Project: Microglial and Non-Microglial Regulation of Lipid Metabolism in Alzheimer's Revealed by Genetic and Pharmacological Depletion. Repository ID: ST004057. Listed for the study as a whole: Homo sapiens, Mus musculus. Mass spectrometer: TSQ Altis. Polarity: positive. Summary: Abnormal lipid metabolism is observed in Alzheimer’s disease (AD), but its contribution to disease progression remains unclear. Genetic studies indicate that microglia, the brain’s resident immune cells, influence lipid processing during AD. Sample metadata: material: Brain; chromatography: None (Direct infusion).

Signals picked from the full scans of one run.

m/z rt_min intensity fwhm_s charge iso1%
658.8 0.06 3.1e5 5 - -
634.5 0.07 3.3e5 8 - -
532.9 0.09 4.1e5 5 - -
616.8 0.10 3.5e5 3 - -
592.1 0.11 4.2e5 3 - -
513.6 0.11 3.4e5 6 - -
512.7 0.11 3.3e5 5 - -
828.1 0.13 3.9e5 4 - -
629.6 0.13 4.8e5 4 - -
553.2 0.15 4.0e5 11 - -
730.2 0.17 5.3e5 5 - -
551.7 0.17 3.1e5 4 - -
853.6 0.18 4.4e5 15 - -
613.1 0.18 4.3e5 4 - -
709.2 0.18 4.1e5 4 - -
713.8 0.21 3.9e5 5 - -
527.9 0.21 3.2e5 3 - -
555.3 0.22 3.5e5 5 - -
728.7 0.23 4.2e5 4 - -
672.0 0.28 3.6e5 7 - -
582.8 0.29 4.3e5 5 - -
554.0 0.30 3.2e5 5 - -
593.4 0.31 4.1e5 13 - -
511.3 0.32 3.8e5 2 - -
510.0 0.32 3.3e5 10 - -
687.4 0.34 7.1e5 20 - -
645.9 0.34 3.2e5 5 - -
564.3 0.35 3.7e5 13 - -
552.3 0.35 3.3e5 20 - -
516.9 0.36 4.7e5 6 - -
600.3 0.36 4.5e5 16 - -
593.7 0.36 3.3e5 3 - -
573.5 0.37 5.5e5 4 - -
684.4 0.38 3.6e5 21 - -
508.4 0.38 3.6e5 3 - -
897.9 0.38 3.4e5 10 - -
924.4 0.38 3.5e5 15 - -
925.5 0.38 3.5e5 8 - -
958.8 0.38 3.3e5 7 - -
711.4 0.39 1.2e6 14 - -
595.3 0.39 1.1e6 4 - -
553.5 0.39 5.5e5 14 - -
747.0 0.39 3.8e5 5 - -
602.6 0.39 3.5e5 5 - -
690.5 0.39 3.5e5 9 - -
525.5 0.39 3.5e5 5 - -
555.8 0.40 4.4e5 3 - -
519.0 0.41 4.1e5 4 - -
554.6 0.41 4.0e5 5 - -
718.4 0.42 3.7e5 17 - -
594.7 0.42 3.5e5 7 - -
669.0 0.43 5.0e5 8 - -
657.0 0.43 4.7e5 4 - -
719.4 0.43 3.2e5 4 - -
984.5 0.43 3.2e5 18 - -
997.5 0.43 3.1e5 8 - -
513.5 0.44 6.2e5 6 - -
537.4 0.44 5.9e5 3 - -
899.5 0.44 4.0e5 15 - -
950.6 0.44 3.8e5 6 - -
911.3 0.44 3.6e5 10 - -
698.9 0.44 3.5e5 4 - -
863.0 0.44 3.4e5 3 1 75
827.7 0.44 3.4e5 7 - -
828.9 0.44 3.3e5 4 - -
986.5 0.44 3.3e5 7 - -
687.7 0.45 5.0e5 3 - -
938.4 0.45 4.7e5 9 - -
660.3 0.45 4.1e5 10 - -
554.3 0.45 3.7e5 18 - -
716.0 0.45 3.6e5 8 - -
624.7 0.45 3.5e5 13 - -
883.1 0.45 3.3e5 6 1 73
676.8 0.45 3.3e5 6 - -
584.8 0.45 3.2e5 10 - -
598.7 0.46 4.7e5 21 - -
615.1 0.46 4.7e5 3 - -
721.7 0.47 3.5e5 10 - -
576.7 0.48 5.9e5 4 - -
575.8 0.48 5.9e5 3 - -
951.5 0.48 5.8e5 2 - -
587.3 0.48 5.0e5 30 - -
955.5 0.48 4.3e5 22 - -
617.0 0.48 4.2e5 4 - -
578.1 0.48 3.7e5 12 - -
538.0 0.49 5.2e5 4 - -
671.2 0.49 4.8e5 4 - -
669.7 0.49 3.9e5 5 - -
895.5 0.49 3.4e5 15 - -
557.8 0.49 6.7e5 8 - -
827.2 0.49 6.6e5 11 - -
552.5 0.50 4.3e5 5 - -
872.5 0.50 4.2e5 278 - -
747.8 0.50 3.8e5 7 - -
675.9 0.50 3.8e5 10 - -
599.9 0.50 3.7e5 4 - -
896.9 0.50 3.6e5 6 - -
863.5 0.50 3.5e5 17 - -
620.7 0.50 3.5e5 6 - -
983.5 0.50 3.4e5 273 - -
585.5 0.50 3.1e5 10 - -
708.0 0.50 3.1e5 7 - -
663.7 0.51 5.9e5 3 1 69
745.5 0.51 4.1e5 26 - -
974.6 0.51 4.0e5 18 - -
512.7 0.51 3.8e5 8 - -
864.4 0.51 3.7e5 14 1 84
923.5 0.51 3.5e5 34 - -
688.9 0.51 3.4e5 5 - -
684.9 0.51 3.3e5 5 - -
982.8 0.51 3.1e5 5 - -
781.4 0.52 6.5e5 7 - -
624.0 0.52 5.6e5 6 - -
536.2 0.52 5.0e5 20 - -
730.9 0.52 4.6e5 10 - -
573.0 0.52 4.6e5 5 - -
917.7 0.52 3.5e5 7 - -
639.2 0.53 7.3e5 5 1 64
625.5 0.53 5.4e5 3 - -
564.3 0.53 5.1e5 11 - -
710.1 0.53 5.0e5 4 - -
619.0 0.53 4.7e5 3 - -
638.2 0.53 4.6e5 10 - -
967.6 0.53 3.8e5 4 1 88
656.5 0.53 3.2e5 11 - -
961.7 0.54 7.3e5 7 1 73
960.6 0.54 6.0e5 19 - -
839.3 0.54 4.7e5 8 - -
902.7 0.54 4.3e5 12 - -
878.7 0.54 4.0e5 5 1 78
642.0 0.54 3.6e5 13 - -
603.0 0.54 3.5e5 8 - -
873.1 0.54 3.2e5 4 - -
950.3 0.54 3.1e5 5 - -
621.1 0.54 4.8e5 15 - -
778.8 0.54 4.7e5 4 - -
809.2 0.54 4.6e5 6 - -
623.0 0.54 4.2e5 7 - -
557.2 0.54 3.9e5 6 - -
823.1 0.54 3.5e5 11 - -
979.6 0.54 3.1e5 27 - -
714.5 0.55 7.3e5 6 - -
715.6 0.55 6.7e5 4 1 64
746.2 0.55 5.1e5 8 - -
838.2 0.55 5.0e5 6 - -
510.8 0.55 5.0e5 4 - -
810.9 0.55 4.2e5 5 - -
832.1 0.55 4.0e5 9 - -
662.3 0.55 3.8e5 19 - -
556.8 0.56 7.0e5 2 - -
908.9 0.56 4.9e5 8 - -
615.1 0.56 4.8e5 8 - -
910.4 0.56 4.8e5 272 1 83
844.9 0.56 4.2e5 4 - -
861.7 0.56 3.9e5 3 - -
894.7 0.56 3.6e5 5 - -
969.7 0.56 3.3e5 281 - -
622.0 0.56 3.2e5 7 - -
507.6 0.56 3.1e5 8 - -
674.3 0.57 1.6e6 2 - -
555.9 0.57 5.1e5 7 - -
539.0 0.57 4.9e5 9 - -
601.9 0.57 4.2e5 5 - -
882.8 0.57 3.6e5 5 - -
708.8 0.57 3.3e5 2 - -
704.5 0.58 4.3e5 5 - -
665.2 0.58 4.2e5 7 - -
638.8 0.58 4.0e5 18 - -
687.9 0.58 3.9e5 4 - -
518.9 0.58 3.8e5 9 - -
977.5 0.58 3.1e5 21 - -
589.6 0.59 4.9e5 7 - -
648.4 0.59 4.7e5 15 - -
633.2 0.59 4.3e5 12 - -
922.6 0.59 4.3e5 19 - -
921.9 0.59 4.0e5 5 - -
522.1 0.59 5.5e5 11 - -
643.2 0.59 5.2e5 9 - -
605.1 0.59 4.7e5 10 - -
608.2 0.59 4.6e5 283 - -
763.2 0.59 4.1e5 5 - -
975.4 0.59 3.9e5 6 - -
911.0 0.59 3.9e5 4 - -
657.1 0.59 3.6e5 3 - -
646.1 0.59 3.5e5 6 - -
953.3 0.59 3.5e5 11 - -
542.9 0.59 3.4e5 5 - -
627.8 0.59 3.3e5 14 - -
914.4 0.60 5.4e5 4 - -
761.7 0.60 4.7e5 6 - -
649.3 0.60 4.3e5 12 - -
855.9 0.60 4.1e5 9 - -
579.0 0.60 3.9e5 16 - -
967.9 0.60 3.9e5 6 - -
621.8 0.60 3.7e5 22 - -
972.6 0.60 3.7e5 25 - -
733.8 0.60 3.5e5 6 - -
907.4 0.60 3.4e5 284 - -
913.0 0.60 3.4e5 6 - -
924.8 0.60 3.2e5 12 - -
